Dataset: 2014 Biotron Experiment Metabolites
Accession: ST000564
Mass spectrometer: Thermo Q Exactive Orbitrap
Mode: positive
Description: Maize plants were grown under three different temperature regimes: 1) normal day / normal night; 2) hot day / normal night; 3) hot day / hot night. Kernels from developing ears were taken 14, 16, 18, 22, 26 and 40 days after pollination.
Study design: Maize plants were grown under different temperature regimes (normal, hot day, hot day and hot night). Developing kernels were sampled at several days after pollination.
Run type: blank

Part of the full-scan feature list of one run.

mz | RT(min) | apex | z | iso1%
74.0608 | 13.75 | 4.0e6 | - | -
399.2504 | 13.76 | 1.7e6 | 1 | 20
421.2334 | 13.76 | 8.9e5 | 1 | 21
101.0715 | 13.76 | 1.2e7 | - | -
105.0429 | 13.78 | 4.5e6 | - | -
101.0715 | 13.80 | 1.2e7 | - | -
83.0612 | 13.84 | 3.9e7 | - | -
101.0715 | 13.85 | 1.2e7 | - | -
83.0612 | 13.86 | 3.9e7 | - | -
318.2408 | 13.86 | 2.2e6 | - | -
74.0608 | 13.87 | 4.1e6 | - | -
296.2581 | 13.87 | 1.7e6 | 1 | 20
101.0715 | 13.88 | 1.2e7 | - | -
74.0608 | 13.91 | 4.0e6 | - | -
83.0612 | 13.91 | 3.8e7 | - | -
83.0612 | 13.99 | 3.8e7 | - | -
101.0716 | 13.99 | 1.2e7 | - | -
318.2407 | 14.02 | 1.1e6 | 1 | 19
296.2586 | 14.04 | 1.2e6 | 1 | 20
83.0612 | 14.13 | 3.9e7 | - | -
99.0560 | 14.13 | 1.6e6 | - | -
109.0765 | 14.14 | 5.1e5 | - | -
101.0715 | 14.15 | 1.2e7 | - | -
83.0612 | 14.18 | 3.9e7 | - | -
101.0715 | 14.20 | 1.3e7 | - | -
83.0612 | 14.24 | 3.9e7 | - | -
105.0430 | 14.25 | 4.8e6 | - | -
101.0715 | 14.25 | 1.3e7 | - | -
97.0766 | 14.28 | 9.0e5 | - | -
74.0608 | 14.31 | 4.0e6 | - | -
83.0612 | 14.34 | 3.8e7 | - | -
235.1696 | 14.34 | 6.0e5 | 1 | 17
83.0612 | 14.37 | 3.9e7 | - | -
101.0715 | 14.39 | 1.3e7 | - | -
105.0429 | 14.39 | 4.6e6 | - | -
74.0608 | 14.41 | 3.8e6 | - | -
83.0612 | 14.43 | 4.1e7 | - | -
101.0715 | 14.43 | 1.3e7 | - | -
105.0429 | 14.43 | 4.7e6 | - | -
219.1748 | 14.43 | 6.4e5 | 1 | 17
